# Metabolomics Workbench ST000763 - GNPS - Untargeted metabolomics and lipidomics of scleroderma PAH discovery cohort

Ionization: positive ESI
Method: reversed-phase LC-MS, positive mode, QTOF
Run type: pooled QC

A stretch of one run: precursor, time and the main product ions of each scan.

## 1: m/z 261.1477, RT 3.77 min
TOP: 98.977	99.980	159.037
HIGH: 140.007	141.006	158.996	160.036	201.057	201.100
MID: 141.042	159.969	160.008	201.078

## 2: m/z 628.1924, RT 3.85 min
TOP: 355.070	371.101	628.192
HIGH: 223.063	266.998	281.050	341.017	429.087	445.118
MID: 207.032	297.082	593.156	611.166

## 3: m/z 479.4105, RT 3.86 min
TOP: 88.114
HIGH: 89.117

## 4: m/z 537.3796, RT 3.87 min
TOP: 385.296	537.386
HIGH: 403.308	519.373
MID: 129.053	147.064	234.948	450.274	477.328	504.122
LOW: 88.116	89.114	147.077	239.239

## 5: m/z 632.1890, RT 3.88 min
TOP: 357.069	373.097	632.189
HIGH: 268.996	356.071	358.070	359.065	374.102	375.099	447.119	449.119	597.151
MID: 223.063	225.059	283.043	285.044	299.084	343.017	371.097	372.101	448.126	615.171

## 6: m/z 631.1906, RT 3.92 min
TOP: 374.100	631.191
HIGH: 355.071	356.071	357.067	358.068	372.103	373.100	448.113
MID: 223.064	224.065	225.060	268.000	268.995	282.050	283.053	343.009	344.018	371.100	432.086	447.120	614.165

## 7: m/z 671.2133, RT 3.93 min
TOP: 671.212
HIGH: 184.073
MID: 59.062	355.073	413.275	599.456	654.294
LOW: 88.111	143.158	219.173	220.171	255.237	281.070	281.192	342.007	507.204	546.893	609.442	610.940	611.077	611.186	635.369

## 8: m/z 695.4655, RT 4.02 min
TOP: 580.535
HIGH: 219.177	678.438	695.475
MID: 413.258	489.158	597.411	633.305	635.363
LOW: 269.099	304.186	305.155	489.195	579.539

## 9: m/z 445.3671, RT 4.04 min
TOP: 427.355	445.363
HIGH: 165.090	345.270	410.402
MID: 83.084	147.028	205.130	362.219	425.988

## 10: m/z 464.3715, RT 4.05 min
TOP: 74.098	464.372
HIGH: 281.053	355.068
MID: 223.067	357.089	429.356	431.083
LOW: 266.997	283.068	294.163	357.080	381.236	387.256

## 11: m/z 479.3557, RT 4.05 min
TOP: 88.114
HIGH: 89.117
MID: 419.347	461.360
LOW: 153.057

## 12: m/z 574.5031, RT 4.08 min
TOP: 557.465
HIGH: 419.427	437.434	465.427	539.456
MID: 401.413	521.437	521.461
LOW: 255.242	325.312	367.347	413.267	473.355

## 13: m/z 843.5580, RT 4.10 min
TOP: 825.577
HIGH: 100.113	184.073	807.573
MID: 185.076	393.308	452.363	675.427	675.453	721.351	783.341	807.536	826.358
LOW: 660.460	703.431	739.316	743.485	807.604

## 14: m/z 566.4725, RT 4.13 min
TOP: 369.351
HIGH: 566.473
MID: 88.113

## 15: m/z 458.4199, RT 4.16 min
TOP: 88.113	458.417
HIGH: 398.296	423.390
MID: 88.076	155.029	156.033	441.334	441.397

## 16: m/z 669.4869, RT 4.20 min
TOP: 669.489
HIGH: 486.427	610.420
LOW: 59.062	219.175	279.090	413.263	606.450

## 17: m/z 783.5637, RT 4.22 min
TOP: 783.559
MID: 184.073	393.293	413.263	723.397	723.440
LOW: 185.081	393.308	578.536	619.396	679.440	701.388	723.417	725.449	739.326	739.355	745.504	748.526	765.504	765.553	766.420	766.576

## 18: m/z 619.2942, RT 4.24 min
TOP: 619.293
HIGH: 589.286
MID: 563.226
LOW: 117.012	305.100	361.155	473.281	507.170	533.211

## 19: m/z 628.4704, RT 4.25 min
TOP: 628.472
HIGH: 177.091	611.423
MID: 355.075	371.098	415.235
LOW: 119.087	133.065	133.078	177.121	238.100	238.152	281.039	281.133	477.366	491.345	569.350	593.469	611.483

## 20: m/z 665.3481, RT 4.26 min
TOP: 665.345
HIGH: 119.086	133.068	237.164
MID: 235.146	279.122	307.124	411.176	429.180	441.194	531.278	545.246	603.448
LOW: 115.059	195.118	413.188	580.462	602.439	602.938	605.432	607.283	620.283

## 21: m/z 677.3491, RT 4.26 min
TOP: 617.176	677.348
MID: 59.065	558.175	616.157	617.403
LOW: 617.439

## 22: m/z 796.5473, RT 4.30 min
TOP: 796.543
HIGH: 737.470
MID: 613.476	778.535
LOW: 184.072

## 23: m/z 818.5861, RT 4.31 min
TOP: 818.585
HIGH: 800.576
MID: 184.072
LOW: 635.460	759.458

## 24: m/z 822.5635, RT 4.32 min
TOP: 804.550	822.559
HIGH: 184.073

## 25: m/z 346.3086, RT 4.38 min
TOP: 329.007
HIGH: 98.985	174.992	252.998	346.306
MID: 88.111	176.991	251.000	262.126	287.164	311.214	329.081	329.204

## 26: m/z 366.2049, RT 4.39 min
TOP: 279.092
HIGH: 88.113	201.048	366.201
MID: 223.107	223.119	263.015	282.178	283.204	306.162	324.200	331.956

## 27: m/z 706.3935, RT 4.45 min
TOP: 706.399
HIGH: 88.113
MID: 184.074
LOW: 102.126	413.274	452.333	621.403	644.250	644.309	646.143	646.189	646.289	671.435	688.486	689.502

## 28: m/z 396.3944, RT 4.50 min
TOP: 59.063	396.394
HIGH: 338.340
MID: 306.329	337.178
LOW: 182.164	210.143

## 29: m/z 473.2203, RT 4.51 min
TOP: 417.159
HIGH: 473.222
MID: 147.021	165.031	229.003	305.034	361.098
LOW: 147.117	210.993

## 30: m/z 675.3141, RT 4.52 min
TOP: 675.318
MID: 184.074	185.080	615.176
LOW: 86.098	186.085	224.011	338.335	498.144	614.164	615.215	617.170	621.304

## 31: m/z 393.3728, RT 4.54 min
TOP: 149.024	150.027	151.030
HIGH: 168.038	393.371
MID: 57.073	71.087	109.103	167.037	169.038	280.174	281.164
LOW: 113.134	122.031	262.147	263.150	280.155	309.191	310.218

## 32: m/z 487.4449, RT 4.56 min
TOP: 487.449
HIGH: 59.063	97.077	427.248	469.357
MID: 88.113	123.120	179.013	431.131	478.795
LOW: 89.121

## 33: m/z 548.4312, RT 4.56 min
TOP: 531.404	548.436
HIGH: 59.062	133.065	165.096	431.387	531.269
MID: 119.084	263.131	265.113	317.097	377.086	513.401	513.421
LOW: 75.101

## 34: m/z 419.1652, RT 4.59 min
TOP: 419.166
HIGH: 149.023
MID: 71.088	85.106	127.149	148.121	225.065	273.218	275.167	279.114	280.113	293.174	337.185	363.093	363.107
LOW: 216.141	217.155	224.060	230.011	231.003	281.115	293.193

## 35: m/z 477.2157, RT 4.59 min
TOP: 335.177	417.159
HIGH: 223.052	271.205	279.115	305.034	361.095
MID: 215.144	477.215
LOW: 213.165	243.174

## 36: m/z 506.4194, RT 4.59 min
TOP: 88.115	377.090	433.157	506.426
HIGH: 321.028	489.216
MID: 102.130	116.143	471.225

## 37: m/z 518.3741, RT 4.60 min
TOP: 361.189	417.162	417.254	473.323	518.379
HIGH: 100.113	305.128
MID: 102.090	191.081	219.166	219.181	229.006	249.069	360.331	458.279	459.238	473.288

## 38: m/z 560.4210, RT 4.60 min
TOP: 560.416
HIGH: 88.114
MID: 361.202	524.450
LOW: 57.071

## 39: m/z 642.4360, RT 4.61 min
TOP: 625.320
HIGH: 625.406
MID: 505.348	512.199	513.191	568.243	569.257	642.430
LOW: 624.318

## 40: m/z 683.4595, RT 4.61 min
TOP: 623.313
HIGH: 511.191	567.251	622.312
MID: 455.128	510.187	566.249	624.439
LOW: 500.441	509.184	621.304

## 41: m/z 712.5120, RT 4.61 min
TOP: 621.300	694.359
HIGH: 88.114	89.118
MID: 184.073	509.169	565.245	614.453	644.276	644.293
LOW: 643.272

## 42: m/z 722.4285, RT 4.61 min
TOP: 722.425
HIGH: 102.129	621.309
LOW: 101.109	509.188	565.245

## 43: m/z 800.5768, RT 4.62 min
TOP: 782.564	800.573
HIGH: 184.073

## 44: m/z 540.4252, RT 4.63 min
TOP: 177.092	540.424
HIGH: 133.066	282.043	327.190	523.419
MID: 223.057	281.050	283.055	299.076	487.450

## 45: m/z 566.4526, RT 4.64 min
TOP: 510.187	566.451
HIGH: 454.126
MID: 104.108	223.052	224.055	272.209	279.113	280.119	336.180	453.119	509.183
LOW: 184.073	216.146	271.205	335.175	397.060	398.060

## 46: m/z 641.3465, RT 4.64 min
TOP: 624.317
HIGH: 512.193	568.255	641.344
MID: 511.191	567.252
LOW: 455.126	456.130	623.313

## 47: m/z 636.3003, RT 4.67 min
TOP: 621.309
HIGH: 619.303	621.276
MID: 335.175	509.188

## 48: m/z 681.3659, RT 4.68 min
TOP: 621.309
HIGH: 509.185	565.248
MID: 223.052	271.206	279.115	335.178	453.123	681.372

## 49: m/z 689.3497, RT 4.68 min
TOP: 689.349
HIGH: 629.322
MID: 69.047	184.076	509.179	509.188	565.263
LOW: 327.957	453.125	621.331	628.315

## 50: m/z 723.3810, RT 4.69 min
TOP: 102.129	622.313
HIGH: 621.309
MID: 103.132	510.185	566.250
LOW: 509.185

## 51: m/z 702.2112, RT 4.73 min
TOP: 355.071	371.102	429.089	702.213
HIGH: 223.064	267.000	281.051	341.019	445.121	667.176
MID: 207.032	297.083	644.296
LOW: 147.066	315.094	503.109	519.139	651.143	685.187

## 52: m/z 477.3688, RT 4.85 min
TOP: 477.367
HIGH: 59.063
MID: 223.056	305.027	335.172	335.191	361.104	417.161	445.370	459.383
LOW: 167.070	271.216	279.119	348.182	356.959	394.250	459.357

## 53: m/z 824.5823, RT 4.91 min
TOP: 806.565	824.577
HIGH: 184.074
LOW: 739.536

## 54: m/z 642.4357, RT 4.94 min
TOP: 625.408	642.431
MID: 105.072	385.294	505.355
LOW: 625.340

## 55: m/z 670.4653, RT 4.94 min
TOP: 670.458
HIGH: 385.296	625.407	653.443	653.474
MID: 119.084	501.336	505.364	519.380	585.476	625.440
LOW: 105.069	135.075	239.238	519.355	607.452	617.518	625.390

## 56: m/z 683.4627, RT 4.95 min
TOP: 683.462
HIGH: 623.309
MID: 59.063	511.189	622.320	623.428
LOW: 293.210	413.259	444.087	504.089	510.182	567.255	610.277	622.280	666.325

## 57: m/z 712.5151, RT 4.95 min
TOP: 712.513
MID: 88.114
LOW: 59.065	184.078	653.393	653.438	661.182	677.184	681.337

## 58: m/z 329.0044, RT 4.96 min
TOP: 98.987	174.989	176.986	252.997	329.005
HIGH: 162.930
MID: 251.004
LOW: 250.986

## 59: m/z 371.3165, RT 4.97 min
TOP: 354.380	371.322
HIGH: 59.062	129.058	275.204
MID: 55.062	88.115	147.072	268.260

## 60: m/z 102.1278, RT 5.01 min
TOP: 102.129
HIGH: 60.047	60.084
LOW: 58.068	74.098

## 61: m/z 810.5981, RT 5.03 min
TOP: 752.522	810.590
HIGH: 184.073	792.586
MID: 792.547	792.618

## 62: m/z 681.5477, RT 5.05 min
TOP: 681.548
HIGH: 622.475
MID: 498.486	621.309
LOW: 468.467	474.462	492.481	509.186	565.254	622.317	639.325

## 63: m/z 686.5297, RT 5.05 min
TOP: 675.541
HIGH: 184.074	514.459	638.448	686.526
MID: 474.467	656.993	676.548
